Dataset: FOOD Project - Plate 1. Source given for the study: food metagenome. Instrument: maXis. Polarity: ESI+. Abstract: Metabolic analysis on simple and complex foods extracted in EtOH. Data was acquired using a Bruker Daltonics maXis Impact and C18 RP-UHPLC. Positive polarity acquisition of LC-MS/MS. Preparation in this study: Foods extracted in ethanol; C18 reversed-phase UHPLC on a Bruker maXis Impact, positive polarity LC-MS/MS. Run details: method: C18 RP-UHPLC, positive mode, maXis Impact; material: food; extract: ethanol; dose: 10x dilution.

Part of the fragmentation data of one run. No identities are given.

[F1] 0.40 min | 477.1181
132.9878 (47), 133.0604 (102), 134.0463 (44), 135.0022 (764), 177.0196 (38), 185.0417 (30), 203.0528 (88), 267.0455 (106), 268.0441 (26), 297.0500 (29), 347.0931 (31), 365.1051 (999), 366.1062 (99), 367.1032 (43)

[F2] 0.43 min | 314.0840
132.0532 (50), 133.0318 (48), 135.0021 (999), 152.0303 (64), 170.9750 (42), 184.9797 (44), 185.0438 (43), 203.0476 (39), 224.0515 (82), 276.0851 (54), 296.0748 (418), 297.0753 (48), 314.0849 (727)

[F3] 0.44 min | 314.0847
130.0483 (61), 133.0321 (91), 135.0021 (624), 136.0643 (61), 150.0588 (58), 167.0349 (42), 173.9828 (39), 185.0399 (79), 224.0524 (86), 276.0915 (78), 278.0645 (47), 296.0740 (740), 297.0682 (50), 314.0839 (999)

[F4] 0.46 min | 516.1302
174.0138 (250), 175.0158 (20), 203.0507 (30), 246.0326 (46), 267.0444 (126), 281.0702 (27), 305.0844 (23), 336.0661 (28), 362.0965 (26), 365.1053 (999), 366.1082 (163), 367.1100 (27)

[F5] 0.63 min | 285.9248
70.0668 (56), 84.0803 (34), 110.0710 (241), 112.0862 (40), 129.1014 (32), 130.0492 (36), 135.0297 (76), 152.0562 (999), 153.0411 (87), 153.0565 (72), 156.0792 (28), 176.1170 (69), 231.1238 (124), 238.1673 (30)

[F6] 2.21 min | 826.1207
188.0705 (326), 205.0966 (140), 206.0969 (40), 621.9445 (59), 622.0287 (999), 622.9770 (25), 623.0277 (156), 624.0333 (23), 644.0108 (28)

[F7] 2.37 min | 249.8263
70.0669 (89), 107.0503 (75), 110.0709 (121), 117.0333 (81), 129.0994 (71), 135.0440 (241), 145.0267 (154), 163.0389 (999), 176.1178 (50), 231.1280 (89)

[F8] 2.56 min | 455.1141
84.0464 (22), 84.0821 (28), 110.0701 (19), 129.0567 (26), 129.1009 (31), 231.1249 (28), 290.0579 (27), 293.0091 (21), 293.0622 (589), 294.0645 (115), 455.1140 (999)

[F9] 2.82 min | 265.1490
89.0394 (38), 105.0693 (35), 117.0331 (191), 119.0841 (52), 131.0838 (43), 135.0786 (34), 145.0279 (828), 146.0311 (49), 147.0810 (37), 149.0586 (197), 158.0713 (33), 159.0811 (39), 177.0539 (999), 178.0571 (98)

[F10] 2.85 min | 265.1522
89.0389 (46), 105.0706 (21), 117.0330 (208), 118.0360 (22), 119.0857 (22), 134.0356 (31), 135.0438 (23), 145.0282 (851), 146.0307 (79), 149.0593 (220), 177.0539 (999), 178.0576 (78)

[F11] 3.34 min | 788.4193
157.1091 (23), 227.0993 (16), 241.1321 (23), 269.1243 (19), 286.1487 (12), 511.2534 (14), 512.2631 (16), 528.2795 (22), 657.3220 (22), 658.3082 (17), 675.3339 (63), 676.3431 (28), 771.3963 (52), 788.4185 (999)

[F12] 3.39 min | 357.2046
70.0662 (37), 91.0546 (162), 112.0872 (79), 115.0859 (39), 119.0495 (176), 136.0759 (999), 137.0793 (103), 147.0449 (55), 185.1035 (65), 239.1513 (163), 274.1853 (39), 275.1512 (71), 321.1536 (49), 338.1818 (44)

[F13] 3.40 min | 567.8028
133.0609 (430), 266.1247 (322), 325.0715 (421), 337.0708 (410), 349.0723 (339), 379.0839 (999), 391.0815 (767), 409.0941 (961), 410.1007 (311), 427.1053 (738), 436.2343 (846), 481.1208 (338), 499.1248 (314), 511.1240 (639)

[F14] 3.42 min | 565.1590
295.0616 (289), 325.0706 (527), 349.0720 (360), 379.0826 (808), 391.0817 (713), 409.0940 (999), 421.0941 (264), 427.1050 (759), 433.0954 (366), 481.1164 (437), 493.1168 (279), 499.1222 (293), 511.1245 (698), 529.1337 (311)

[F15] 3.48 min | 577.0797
70.0665 (224), 84.0822 (173), 86.0968 (258), 110.0725 (148), 129.1037 (879), 221.1043 (400), 226.1552 (186), 230.1541 (198), 249.0996 (775), 256.1452 (212), 279.1350 (999), 280.1382 (203), 284.1411 (394), 377.1595 (296)

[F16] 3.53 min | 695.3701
86.0967 (30), 129.1023 (49), 145.0511 (44), 203.0835 (35), 217.1196 (93), 222.1134 (308), 223.1111 (27), 293.1875 (138), 294.1890 (32), 472.3595 (26), 513.3099 (26), 531.3250 (53), 693.3492 (31), 695.3704 (999)

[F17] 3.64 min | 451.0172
70.0667 (43), 84.0823 (67), 86.0983 (75), 129.1023 (148), 159.0938 (62), 195.1130 (40), 256.1458 (46), 279.1352 (72), 284.1422 (72), 287.0558 (999), 288.0587 (201), 289.0721 (63), 449.1788 (34)

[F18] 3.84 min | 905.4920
244.0928 (17), 322.1891 (10), 358.1352 (29), 443.2248 (11), 454.1917 (9), 471.2237 (22), 645.3656 (9), 662.4080 (10), 701.3998 (11), 740.4099 (9), 758.4167 (27), 760.4270 (9), 888.4744 (11), 905.4907 (999)

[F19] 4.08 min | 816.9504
129.0999 (115), 175.1179 (144), 183.1477 (170), 266.1137 (331), 351.2009 (999), 352.2064 (294), 353.2075 (113), 379.1962 (621), 450.2717 (300), 464.7502 (128), 478.2689 (494), 479.2681 (228), 530.3385 (131), 816.9481 (979)

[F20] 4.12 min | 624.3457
86.0967 (78), 183.1125 (118), 201.1232 (365), 202.1254 (45), 211.1078 (39), 228.1337 (49), 229.1187 (129), 244.0932 (57), 322.1878 (52), 435.2702 (43), 477.9889 (39), 540.0056 (110), 558.0173 (39), 622.0293 (999)

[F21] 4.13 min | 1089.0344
211.1423 (306), 230.1390 (291), 415.2340 (999), 416.2384 (403), 1046.5117 (316), 1047.0166 (424), 1061.5181 (704), 1062.0190 (991), 1062.5220 (750), 1063.0232 (285), 1070.5286 (234), 1071.0317 (231), 1079.5203 (286), 1089.0321 (809)

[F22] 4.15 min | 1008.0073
183.1488 (194), 211.1438 (277), 212.1030 (115), 318.1795 (62), 325.1869 (151), 415.2338 (499), 416.2372 (127), 422.2389 (56), 535.3260 (66), 546.2756 (67), 905.4633 (50), 950.9670 (42), 951.4678 (40), 1008.0085 (999)

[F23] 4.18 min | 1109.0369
183.1483 (158), 211.1438 (284), 212.1021 (434), 316.1487 (110), 415.2336 (999), 416.2365 (242), 422.2376 (105), 527.2467 (105), 546.2760 (87), 845.9175 (88), 950.9636 (280), 951.4618 (274), 951.9659 (155), 1109.0382 (503)

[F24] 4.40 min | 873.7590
70.0656 (175), 159.0919 (200), 183.1496 (696), 188.0703 (872), 205.0964 (626), 211.1431 (517), 212.1021 (231), 318.1816 (196), 415.2340 (999), 416.2359 (224), 534.2218 (142), 605.2579 (284), 718.3436 (441), 719.3434 (172)

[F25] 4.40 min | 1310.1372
183.1487 (69), 211.1431 (115), 415.2339 (461), 416.2371 (106), 534.2208 (56), 546.2755 (70), 605.2568 (193), 606.2579 (53), 690.3458 (118), 700.3312 (51), 718.3407 (337), 719.3450 (132), 929.4444 (54), 1310.1377 (999)

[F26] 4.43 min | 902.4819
221.1284 (256), 226.1177 (355), 249.1219 (192), 251.1388 (488), 269.1493 (271), 279.1347 (337), 355.1617 (334), 454.2300 (179), 736.4011 (999), 736.9029 (939), 737.4039 (416), 860.4609 (184), 875.4655 (404), 875.9666 (273)

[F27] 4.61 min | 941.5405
136.0757 (571), 181.0969 (370), 197.1286 (185), 211.1442 (203), 231.1699 (215), 292.1292 (999), 421.1722 (775), 422.1753 (185), 441.3070 (329), 730.3781 (233), 730.9559 (205), 825.9587 (184), 826.4623 (175), 941.5424 (974)

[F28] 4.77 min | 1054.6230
136.0756 (411), 157.1334 (154), 199.1803 (211), 227.1753 (432), 258.1083 (165), 292.1287 (452), 390.2417 (201), 421.1718 (372), 428.2143 (204), 441.3077 (315), 518.3002 (244), 647.3406 (639), 648.3442 (272), 1054.6279 (999)

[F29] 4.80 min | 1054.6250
136.0756 (461), 199.1809 (300), 211.1438 (186), 227.1748 (480), 258.1090 (233), 292.1294 (549), 390.2391 (219), 421.1727 (440), 441.3073 (364), 518.2977 (277), 534.2570 (215), 647.3417 (650), 648.3431 (251), 1054.6285 (999)

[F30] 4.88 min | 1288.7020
226.1176 (152), 227.1028 (379), 326.1719 (369), 455.2656 (134), 475.2225 (999), 476.2246 (306), 583.3253 (591), 584.3276 (235), 603.2780 (85), 887.9684 (87), 888.4797 (92), 1032.6130 (136), 1057.5433 (267), 1058.5494 (202)
